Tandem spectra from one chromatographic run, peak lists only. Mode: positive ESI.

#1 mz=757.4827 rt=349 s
Mass: 146.8141 165.0152 185.0775 218.0831 246.1115 257.1131 301.9839 348.8539 371.1609 407.2178 445.9576 464.2694 526.4401 632.1423 645.8215 748.6078 755.4671 757.4727
Relative: 0.15 0.15 0.17 0.17 0.20 0.22 0.17 0.16 0.16 0.24 0.21 0.15 0.16 0.17 0.16 0.19 0.15 1.00

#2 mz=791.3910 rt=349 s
Mass: 107.9649 203.0331 264.2693 266.2207 301.1440 334.2157 343.7539 376.8468 388.1659 399.2071 407.1819 408.1798 409.1975 557.6779 568.3791 695.8620 719.2772 747.3994
Relative: 0.07 0.08 0.07 0.11 0.08 0.08 0.07 0.07 0.07 0.07 1.00 0.23 0.07 0.08 0.07 0.07 0.09 0.10

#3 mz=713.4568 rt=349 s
Mass: 127.0403 214.1012 215.0931 225.0000 255.1350 280.9810 306.9709 407.1577 407.9714 420.1124 444.0557 463.2683 550.9910 606.5803 704.6204 710.4756 711.2292 713.4472
Relative: 0.05 0.06 0.05 0.06 0.06 0.05 0.06 0.05 0.05 0.06 0.06 0.06 0.06 0.06 0.06 0.06 0.05 1.00

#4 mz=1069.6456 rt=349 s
Mass: 85.9475 190.0245 238.0419 382.9332 386.1022 388.6602 407.1816 408.1859 408.9167 409.1929 660.9973 685.4301 685.5263 686.4145 686.4498 687.4574 777.5031 829.8679
Relative: 0.10 0.10 0.09 0.09 0.09 0.09 1.00 0.39 0.12 0.16 0.10 0.33 0.12 0.12 0.17 0.11 0.10 0.10

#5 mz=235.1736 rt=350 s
Mass: 95.0517 105.0710 107.0486 107.0877 109.1053 119.1058 120.9614 123.0442 133.0258 135.1148 137.0907 145.1044 148.9705 150.9642 179.1062 180.1119 194.2008 219.1398
Relative: 0.18 0.14 0.23 0.13 0.11 0.11 0.10 0.21 0.09 0.14 0.10 0.10 0.10 0.13 1.00 0.12 0.11 0.22

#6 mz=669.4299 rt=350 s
Mass: 87.9275 123.0808 184.1093 198.0304 201.0668 220.8190 315.1776 331.1769 359.2003 407.2197 435.2424 462.8207 468.9423 493.1278 515.0130 522.9157 525.2531 574.7261
Relative: 0.66 0.75 0.81 0.78 0.69 0.64 0.66 0.73 0.66 0.67 1.00 0.64 0.84 0.69 0.84 0.84 0.84 0.83

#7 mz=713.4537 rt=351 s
Mass: 149.0945 155.0658 197.1100 206.9053 239.1608 273.0836 288.9202 290.1286 369.1129 419.1947 432.2573 443.0326 451.8228 466.1622 527.7877 551.7430 597.5502 658.2927
Relative: 0.67 0.69 0.97 0.67 0.67 0.71 0.59 0.79 0.60 0.55 0.69 0.62 0.74 0.74 0.59 0.69 1.00 0.60

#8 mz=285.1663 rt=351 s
Mass: 95.0488 97.0044 103.0546 104.0612 105.0715 107.0815 117.0685 119.0876 129.9936 132.0943 140.9934 141.0135 147.1163 148.1205 173.0365 174.0397 194.9142 212.1434
Relative: 0.30 0.08 0.05 0.05 0.11 0.05 0.13 0.05 0.05 0.07 0.05 0.05 0.39 0.05 1.00 0.07 0.05 0.05

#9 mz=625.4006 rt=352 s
Mass: 153.0573 156.0786 173.0385 185.9421 186.0941 214.1214 243.0267 271.1432 339.2737 341.2379 346.1452 430.0545 432.1579 498.4767 509.3421 556.7565 565.4452 622.4194
Relative: 0.81 0.92 0.73 0.65 0.71 0.66 1.00 0.71 0.84 0.63 0.89 0.71 0.69 0.63 0.69 0.68 0.63 0.89

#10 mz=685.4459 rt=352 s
Mass: 136.9975 142.9475 166.0444 205.0800 213.0365 243.0205 293.2148 298.1705 307.1459 331.1841 381.1395 399.3300 405.1493 428.4258 428.8337 446.9413 540.4967 614.0089
Relative: 0.51 0.47 0.48 0.49 0.49 0.51 0.52 0.48 1.00 0.47 0.48 0.60 0.51 0.48 0.70 0.54 0.52 0.59

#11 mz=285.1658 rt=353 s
Mass: 95.0506 96.9981 105.0695 109.0657 112.8688 132.0897 133.0958 140.8493 147.1167 170.9530 171.1066 173.0369 185.0638 185.1235 186.1239 198.1284 210.1096 212.1377
Relative: 0.25 0.24 0.29 0.22 0.20 0.19 0.20 0.20 0.50 0.21 0.19 1.00 0.22 0.34 0.18 0.18 0.18 0.39

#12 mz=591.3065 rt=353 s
Mass: 61.0524 175.0313 275.1100 278.8896 294.1528 307.1451 308.1505 308.8565 311.2677 330.1093 332.2208 389.7985 394.0144 432.2820 531.3417 545.3707 546.3582 587.2997
Relative: 0.14 0.13 0.13 0.12 0.12 1.00 0.43 0.13 0.12 0.13 0.13 0.12 0.16 0.10 0.11 0.11 0.14 0.13

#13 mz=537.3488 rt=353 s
Mass: 112.0478 129.0581 188.0622 209.1328 243.1187 249.8754 266.1879 283.0865 303.1537 340.1248 366.9022 423.1116 425.1939 433.1722 465.2300 471.1903 493.2912 535.3958
Relative: 0.55 0.72 0.64 0.71 1.00 0.74 0.56 0.53 0.58 0.62 0.53 0.56 0.54 0.53 0.56 0.54 0.58 0.53

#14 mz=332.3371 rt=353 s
Mass: 55.0494 91.0586 92.0621 105.0706 109.0648 117.0663 121.0611 121.0980 171.9876 176.8582 219.0457 221.0556 232.8683 240.2659 241.2674 244.2134 299.1370 330.3183
Relative: 0.29 0.26 0.30 0.31 0.49 0.31 0.29 0.69 0.23 0.25 1.00 0.24 0.36 0.41 0.32 0.23 0.32 0.29

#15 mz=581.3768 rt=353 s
Mass: 155.0657 183.9554 197.9715 208.0922 226.9415 239.8260 251.1985 322.9309 353.1332 361.4141 416.2009 418.0219 419.1824 437.6658 443.1373 468.9034 542.2889 578.3578
Relative: 0.92 0.82 0.86 0.71 0.82 0.73 0.80 1.00 0.73 0.82 0.61 0.82 0.78 0.65 0.65 0.82 0.63 0.75

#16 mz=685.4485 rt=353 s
Mass: 132.0508 133.8730 134.0941 315.1210 349.2812 353.1395 354.1453 392.3095 407.1875 419.1783 422.9888 444.5209 488.7399 495.2603 502.7918 507.7353 628.2246 649.4321
Relative: 0.55 0.46 0.84 0.58 0.66 1.00 0.61 0.64 0.45 0.46 0.47 0.74 0.47 0.45 0.51 0.54 0.47 0.46

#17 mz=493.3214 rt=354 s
Mass: 98.0318 110.9255 127.0423 133.0612 154.0882 155.0670 191.0379 244.9260 313.8960 325.9169 331.2201 339.1379 346.0191 369.1203 369.1776 377.1901 387.2992 431.1404
Relative: 0.50 0.54 0.44 0.44 0.51 1.00 0.50 0.45 0.51 0.59 0.51 0.54 0.52 0.45 0.44 0.50 0.59 0.48

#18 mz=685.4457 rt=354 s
Mass: 194.0370 245.9955 303.0773 325.1269 334.9032 353.1439 358.1484 391.0212 401.2171 407.1832 441.2160 454.3940 499.3165 502.8048 528.8211 529.8102 625.2844 682.4811
Relative: 0.65 0.85 1.00 0.76 0.85 0.72 0.72 0.69 0.96 0.67 0.67 0.81 0.69 0.67 0.65 0.81 0.72 0.80

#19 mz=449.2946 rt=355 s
Mass: 127.0334 184.9472 185.0799 250.8763 256.0096 256.1179 288.9536 337.1506 350.2227 365.1512 366.2313 368.2489 370.1458 408.1315 419.1806 424.1518 437.2076 447.2903
Relative: 0.51 0.56 0.59 0.62 0.63 0.56 0.51 0.62 0.51 0.65 0.55 0.53 0.52 0.52 0.72 0.65 0.55 1.00

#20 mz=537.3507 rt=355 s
Mass: 126.0617 158.0940 168.9783 174.9049 200.9114 226.9473 281.2075 284.9244 338.1600 343.2185 369.1356 371.1597 383.1624 390.9701 405.1535 414.0635 414.8374 504.7615
Relative: 0.71 0.73 1.00 0.67 0.69 0.71 0.79 0.75 0.63 0.94 0.90 0.77 0.69 0.63 0.87 0.71 0.65 0.73

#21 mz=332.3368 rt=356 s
Mass: 91.0528 122.0649 123.1205 158.9687 186.1104 202.0869 202.1406 216.1415 228.1785 229.1506 239.2993 241.2738 256.1627 270.1904 271.1877 286.2094 289.0921 314.2254
Relative: 0.42 0.38 0.37 0.43 0.40 0.41 0.53 0.39 0.38 0.49 0.38 0.37 0.40 0.83 0.56 1.00 0.40 0.73

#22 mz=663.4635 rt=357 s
Mass: 252.0544 307.1169 327.0758 327.7921 328.0857 383.1405 384.1434 439.2032 440.2049 441.2081 495.2637 496.2629 497.2673 551.3297 552.3212 553.3311 607.3939 608.3840
Relative: 0.13 0.17 0.47 0.18 0.24 0.87 0.39 1.00 0.50 0.19 0.90 0.48 0.23 0.49 0.13 0.14 0.28 0.20

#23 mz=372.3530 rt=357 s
Mass: 65.0310 98.9742 100.1133 123.1206 135.1450 142.1596 143.1620 145.0446 179.1633 202.1779 203.0615 203.1835 245.9242 273.9397 317.1667 355.1717 362.9523 370.3648
Relative: 0.18 0.17 0.49 0.23 0.18 1.00 0.18 0.16 0.16 0.52 0.18 0.16 0.19 0.23 0.17 0.16 0.16 0.25

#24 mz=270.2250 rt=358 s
Mass: 98.9821 116.9265 118.9170 131.0761 141.0692 155.1056 156.0738 157.0874 170.0799 171.1014 181.0598 181.0892 185.1127 186.1296 199.1553 212.1052 212.1473 248.2110
Relative: 0.29 0.26 0.25 0.27 0.24 0.32 0.28 0.30 0.26 1.00 0.25 0.34 0.25 0.27 0.34 0.27 0.25 0.32

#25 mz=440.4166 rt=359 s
Mass: 95.0848 102.0903 123.1190 151.1528 198.7651 283.2632 283.3515 284.2651 285.2687 300.2878 302.2953 340.3214 341.3241 342.3297 352.6801 399.1754 422.4066 440.4153
Relative: 0.09 0.20 0.09 0.07 0.05 0.63 0.06 0.32 0.08 0.15 0.07 1.00 0.25 0.12 0.06 0.06 0.11 0.16

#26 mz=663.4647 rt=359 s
Mass: 180.8590 278.3484 327.0728 328.0795 350.9969 355.8702 383.1408 384.1482 438.5078 439.2023 440.2078 495.2679 496.2729 551.3243 552.3334 553.3436 607.3789 608.3837
Relative: 0.16 0.15 0.15 0.14 0.14 0.14 0.49 0.29 0.14 0.92 0.30 1.00 0.55 0.82 0.36 0.21 0.33 0.16

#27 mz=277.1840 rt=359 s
Mass: 101.9525 103.8888 105.0687 107.0899 121.0601 123.0522 124.0566 131.0817 132.9008 136.9162 147.0819 161.0888 166.0703 173.1094 213.0512 219.1455 222.1165 235.1680
Relative: 0.35 0.35 0.42 0.55 0.35 0.38 0.46 0.41 0.36 0.34 0.52 0.39 0.35 0.42 0.38 0.38 0.35 1.00

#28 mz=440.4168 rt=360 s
Mass: 102.0924 109.1011 120.0743 123.1200 128.1108 131.0715 184.1660 239.2377 252.1679 273.9724 278.1057 283.2624 284.2682 285.2666 300.2930 340.3224 341.3219 440.4109
Relative: 0.27 0.09 0.08 0.12 0.12 0.07 0.07 0.07 0.07 0.08 0.07 1.00 0.30 0.07 0.08 0.59 0.23 0.21

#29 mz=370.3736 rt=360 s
Mass: 100.1120 100.1308 101.1152 107.0486 121.9308 133.8362 140.9864 142.1182 142.1590 143.1635 146.1034 147.9762 167.0770 202.1781 276.0352 283.2574 325.3202 334.2882
Relative: 0.68 0.18 0.12 0.15 0.14 0.14 0.15 0.13 1.00 0.22 0.15 0.14 0.15 0.23 0.14 0.13 0.13 0.12

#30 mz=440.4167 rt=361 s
Mass: 102.0927 103.0909 123.1233 168.2056 198.0694 209.0866 209.9595 244.2629 252.1297 263.0634 269.0137 282.8686 283.2636 284.2621 309.8434 340.3188 341.3271 369.3228
Relative: 0.41 0.37 0.18 0.20 0.22 0.21 0.20 0.19 0.18 0.18 0.18 0.21 1.00 0.44 0.19 0.64 0.21 0.21

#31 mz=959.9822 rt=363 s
Mass: 135.0036 153.0548 158.9625 165.0840 184.1631 202.0527 291.2481 334.2443 357.1585 415.4457 423.8526 470.8185 572.8423 617.2282 686.4347 687.4457 706.2315 782.0146
Relative: 1.00 0.27 0.36 0.38 0.30 0.30 0.29 0.27 0.27 0.30 0.35 0.29 0.31 0.31 0.28 0.52 0.36 0.34

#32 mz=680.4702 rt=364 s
Mass: 128.9540 148.8368 271.9006 273.1590 371.1650 384.1564 430.9338 476.4233 495.2634 497.2802 542.0892 547.2590 550.9761 551.2845 551.3364 557.1459 597.3405 608.4041
Relative: 0.76 0.89 0.96 0.87 0.73 0.71 1.00 0.89 0.91 0.73 0.75 0.80 0.78 0.93 0.91 0.76 0.80 0.73

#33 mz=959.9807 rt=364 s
Mass: 132.9923 154.0437 240.9861 277.1238 364.0558 399.9781 495.2642 527.1700 546.2955 608.4530 625.9164 675.5666 682.9895 685.4290 686.4500 731.5997 852.7376 866.9484
Relative: 0.85 0.89 0.71 0.80 0.82 0.98 0.89 0.85 0.84 0.71 0.75 0.82 0.75 0.95 0.87 1.00 0.87 0.75

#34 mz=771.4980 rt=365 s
Mass: 238.0384 288.8955 361.9096 366.9133 366.9400 371.1534 402.4658 419.2309 436.9702 468.0112 469.1184 551.1862 602.6738 655.2316 685.3999 685.4468 686.4111 699.3932
Relative: 0.55 0.52 0.52 0.45 0.48 0.47 0.73 0.55 0.52 0.56 0.51 0.51 0.64 0.47 0.62 0.51 1.00 0.44

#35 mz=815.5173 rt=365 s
Mass: 183.0978 305.9181 371.1534 389.9239 392.8415 401.1413 430.8593 433.8680 437.2158 596.5331 613.9245 669.7131 685.4294 685.5302 688.2217 688.6819 746.4189 754.9310
Relative: 0.61 0.46 0.49 0.41 0.44 0.48 0.48 0.46 0.41 0.50 0.62 0.43 1.00 0.44 0.46 0.48 0.50 0.43

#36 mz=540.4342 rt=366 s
Mass: 74.9244 102.0900 103.0909 123.1180 150.9614 158.0040 249.9949 265.1497 267.9833 283.2649 284.2687 300.2739 340.3194 341.3243 420.7526 423.3981 443.0044 451.4806
Relative: 0.13 0.49 0.17 0.30 0.14 0.14 0.13 0.15 0.14 0.88 0.26 0.14 1.00 0.37 0.18 0.20 0.15 0.14

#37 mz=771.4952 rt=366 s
Mass: 129.9890 155.0682 183.0979 207.1458 219.1746 299.9567 348.0696 396.8916 399.8630 419.2108 487.1965 491.2906 493.3264 494.8350 498.9343 630.0166 636.6130 685.4051
Relative: 0.84 0.72 0.75 0.79 0.79 0.70 0.74 0.70 0.68 0.68 0.88 1.00 0.70 0.74 0.77 0.97 0.68 0.97

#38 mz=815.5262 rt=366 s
Mass: 123.9965 142.9498 155.0459 200.1027 301.1367 346.2451 380.4636 419.1961 423.4350 490.8408 506.8386 523.8124 537.3962 538.3932 567.2686 645.2493 686.4226 743.4100
Relative: 0.78 1.00 0.71 0.65 0.69 0.90 0.65 0.88 0.71 0.67 0.65 0.96 0.73 0.78 0.71 0.71 0.69 0.82

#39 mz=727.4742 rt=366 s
Mass: 135.0037 146.0601 170.0953 199.0960 215.0922 287.1461 297.0648 335.1243 393.9352 398.1217 424.1930 535.6029 601.9756 633.1778 655.3543 685.4399 685.5087 686.4304
Relative: 0.17 0.16 0.14 0.17 0.13 0.28 0.15 0.14 0.18 0.15 0.15 0.21 0.17 0.17 0.19 1.00 0.19 0.73

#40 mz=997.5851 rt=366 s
Mass: 107.9627 137.0627 182.1001 283.2003 301.1354 321.2592 336.1275 338.1052 399.1827 475.0388 488.2075 586.1666 668.0921 685.4301 686.4405 687.4127 737.2095 873.2895
Relative: 0.14 0.20 0.15 0.15 0.18 0.14 0.26 0.14 0.18 0.16 0.14 0.17 0.16 1.00 0.28 0.25 0.15 0.21

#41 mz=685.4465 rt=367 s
Mass: 155.0641 243.1122 271.1542 287.1414 313.9174 331.2094 347.1679 351.1808 405.1632 436.7377 450.2925 597.3214 598.3482 625.3595 649.6705 682.4277 683.4364 685.4394
Relative: 0.07 0.12 0.06 0.06 0.07 0.08 0.07 0.06 0.08 0.06 0.07 0.14 0.08 0.06 0.08 0.09 1.00 0.79

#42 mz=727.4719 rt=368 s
Mass: 113.0655 127.0357 133.8246 188.9530 200.0906 266.9938 271.1596 419.2231 420.0997 449.2120 451.2433 471.2940 508.2870 601.3220 626.0166 641.3360 685.4425 686.4388
Relative: 0.17 0.18 0.24 0.21 0.18 0.32 0.18 0.19 0.20 0.17 0.19 0.20 0.20 0.17 0.17 0.45 1.00 0.88

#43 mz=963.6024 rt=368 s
Mass: 301.1418 302.1445 303.1399 304.3088 462.8334 483.8243 494.8617 498.5388 531.5711 580.8159 581.6892 624.0959 666.7143 685.4312 686.4361 687.4377 688.4437 703.4315
Relative: 0.17 0.04 0.03 0.04 0.03 0.04 0.03 0.04 0.04 0.04 0.03 0.04 0.03 1.00 0.38 0.17 0.04 0.03

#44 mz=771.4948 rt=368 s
Mass: 138.1086 185.8525 243.1260 255.8665 270.8746 306.1447 311.2922 337.1033 362.9178 364.0637 383.1977 420.2303 546.9708 605.2863 726.7098 749.4514 753.3576 771.4848
Relative: 0.16 0.14 0.15 0.15 0.15 0.15 0.15 0.14 0.14 0.17 0.12 0.13 0.15 0.15 0.15 0.13 0.17 1.00

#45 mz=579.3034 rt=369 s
Mass: 156.1879 199.1381 220.9134 245.0910 263.8711 297.0509 298.1393 301.1431 302.1438 303.1501 319.1329 339.2039 419.3533 434.3449 443.3590 476.8014 493.3483 577.3910
Relative: 0.08 0.07 0.06 0.06 0.07 0.07 0.06 1.00 0.41 0.11 0.06 0.07 0.07 0.06 0.06 0.06 0.06 0.07

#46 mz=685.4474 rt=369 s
Mass: 107.0918 127.0401 172.0580 186.0919 199.0912 215.0892 216.0974 217.9299 241.0201 287.1448 297.2122 302.1356 347.1670 511.3560 598.3391 611.3334 655.1349 683.4351
Relative: 0.04 0.04 0.03 0.04 0.05 0.04 0.03 0.04 0.03 0.05 0.03 0.04 0.03 0.03 0.05 0.04 0.03 1.00

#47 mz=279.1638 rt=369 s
Mass: 50.0318 93.0366 98.9146 100.9900 106.8694 110.1158 121.0321 121.0992 134.8811 149.0236 149.0749 150.0249 162.0929 167.0280 168.9265 175.9039 213.9320 225.1280
Relative: 0.05 0.04 0.07 0.05 0.06 0.07 0.16 0.06 0.05 1.00 0.05 0.16 0.06 0.04 0.07 0.07 0.05 0.04

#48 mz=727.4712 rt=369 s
Mass: 128.1034 233.0838 244.1261 265.0589 284.2730 292.9008 484.7350 495.2510 505.4816 525.4351 677.6428 685.4348 685.5757 686.4397 687.4437 688.4468 725.2721 727.4636
Relative: 0.09 0.10 0.08 0.08 0.09 0.08 0.10 0.11 0.08 0.09 0.08 1.00 0.08 0.64 0.17 0.11 0.08 0.47

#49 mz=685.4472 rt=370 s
Mass: 171.0660 186.0891 192.1619 214.1125 246.1079 283.2604 357.9563 366.1551 419.2084 440.1944 445.1670 462.2081 496.2675 497.2584 533.5181 597.3422 676.3274 683.4325
Relative: 0.10 0.09 0.05 0.05 0.06 0.05 0.05 0.05 0.08 0.08 0.06 0.05 0.06 0.13 0.06 0.07 0.06 1.00

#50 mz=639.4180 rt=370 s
Mass: 112.0446 142.0643 171.0620 199.0998 215.0833 215.1125 216.0886 218.0768 222.1605 230.1215 243.1103 262.1055 287.1344 331.1714 391.1978 513.2776 553.3056 639.4102
Relative: 0.04 0.04 0.05 0.05 0.04 0.04 0.04 0.04 0.04 0.04 0.05 0.04 0.05 0.05 0.04 0.04 0.13 1.00

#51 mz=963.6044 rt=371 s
Mass: 216.9232 235.0997 297.1607 301.1378 308.9612 321.1449 397.2047 422.7347 477.1577 512.0132 674.9564 682.4540 685.4319 686.4330 687.4373 687.4455 757.6404 791.3368
Relative: 0.16 0.23 0.23 0.38 0.21 0.20 0.17 0.16 0.16 0.19 0.21 0.19 1.00 0.67 0.26 0.32 0.18 0.18

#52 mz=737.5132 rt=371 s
Mass: 55.9672 115.0400 216.9262 267.1042 288.9125 318.8521 322.1908 409.2701 462.1782 491.3830 549.6080 635.8495 645.2843 663.4698 677.4510 716.3058 735.4161 737.5045
Relative: 0.18 0.24 0.17 0.22 0.20 0.15 0.18 0.22 0.16 0.22 0.22 0.20 0.17 0.20 0.15 0.17 0.18 1.00

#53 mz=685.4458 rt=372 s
Mass: 168.9393 241.9168 246.1064 328.0795 349.1616 361.0919 373.7419 401.3323 403.1565 405.1691 423.1968 439.2152 497.2736 553.0095 597.3322 665.4649 682.4487 683.4290
Relative: 0.25 0.27 0.28 0.29 0.26 0.25 0.26 0.26 0.27 0.42 0.25 0.28 0.34 0.26 0.41 0.37 0.30 1.00

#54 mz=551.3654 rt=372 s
Mass: 72.9919 98.0336 127.0369 155.0620 171.0568 199.0942 215.0987 217.0960 232.9256 287.1423 288.1516 329.2305 372.1622 419.9848 448.1615 465.2533 479.2594 521.3184
Relative: 0.51 0.42 0.50 0.49 0.69 0.79 0.45 0.44 0.50 0.50 0.50 0.49 0.44 0.43 0.46 1.00 0.45 0.45

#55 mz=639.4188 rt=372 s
Mass: 154.8598 215.0890 244.1259 255.8119 270.9724 276.1768 287.1401 306.1764 359.2637 375.1785 391.1993 409.9102 442.0060 443.0987 489.8572 553.2989 553.3793 577.6869
Relative: 0.53 0.57 0.45 0.52 0.45 0.43 0.51 0.62 0.65 0.44 0.53 0.49 0.60 0.48 0.65 1.00 0.53 0.63

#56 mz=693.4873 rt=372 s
Mass: 123.0408 199.0957 273.1686 297.2324 301.1420 314.8732 327.2041 332.8808 344.7943 350.8968 393.2634 419.1889 443.2077 520.2465 639.1655 650.0397 655.4042 670.5781
Relative: 0.72 0.67 0.67 0.67 0.97 0.63 0.70 0.65 0.63 0.65 0.82 0.93 0.75 0.68 0.68 1.00 0.67 0.67

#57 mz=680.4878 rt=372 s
Mass: 133.0680 383.1326 384.1170 384.1473 387.3379 405.2092 422.7179 439.1992 440.2095 458.0750 495.2638 496.2639 551.3250 553.3279 599.9255 607.3784 608.3846 664.4608
Relative: 0.27 0.32 0.26 0.41 0.26 0.30 0.30 1.00 0.51 0.32 0.44 0.30 0.50 0.25 0.25 0.36 0.38 0.30

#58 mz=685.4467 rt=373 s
Mass: 133.0680 212.8764 245.0286 246.1109 276.9084 287.1356 320.1895 334.1749 383.1270 391.1745 405.1613 422.0922 547.2540 553.3527 589.6743 609.3859 682.9320 683.4310
Relative: 0.16 0.15 0.20 0.17 0.15 0.15 0.18 0.15 0.20 0.15 0.16 0.17 0.18 0.15 0.16 0.17 0.17 1.00

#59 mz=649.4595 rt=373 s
Mass: 223.0037 265.0587 305.0553 308.2548 416.9883 421.4546 422.1658 461.1815 476.8054 481.2711 497.8452 519.0126 531.2905 536.3488 557.7000 565.7994 573.2993 647.2635
Relative: 1.00 0.77 0.75 0.90 0.75 0.87 0.94 0.77 0.73 0.90 0.85 0.85 0.77 0.88 0.81 0.73 0.87 0.75

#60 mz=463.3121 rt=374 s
Mass: 105.0705 127.0153 128.9562 172.0657 184.8903 187.0888 199.0902 211.1203 215.0904 243.8617 248.9698 250.1740 266.0739 277.9726 351.2661 377.1821 378.1761 383.3218
Relative: 0.65 0.97 0.80 0.82 0.72 0.65 0.63 0.75 0.82 0.65 0.70 0.83 0.63 1.00 0.93 0.90 0.67 0.72

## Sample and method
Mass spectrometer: maXis
Study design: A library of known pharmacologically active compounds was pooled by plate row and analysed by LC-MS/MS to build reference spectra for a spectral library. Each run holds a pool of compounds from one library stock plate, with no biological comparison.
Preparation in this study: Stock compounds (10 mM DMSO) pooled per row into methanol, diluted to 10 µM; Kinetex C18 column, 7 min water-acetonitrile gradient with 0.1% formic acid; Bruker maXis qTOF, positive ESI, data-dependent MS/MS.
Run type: standard
Dose: 10 µM
Extract: methanol
Dataset: NIH Pharmacologically Active Library
Repository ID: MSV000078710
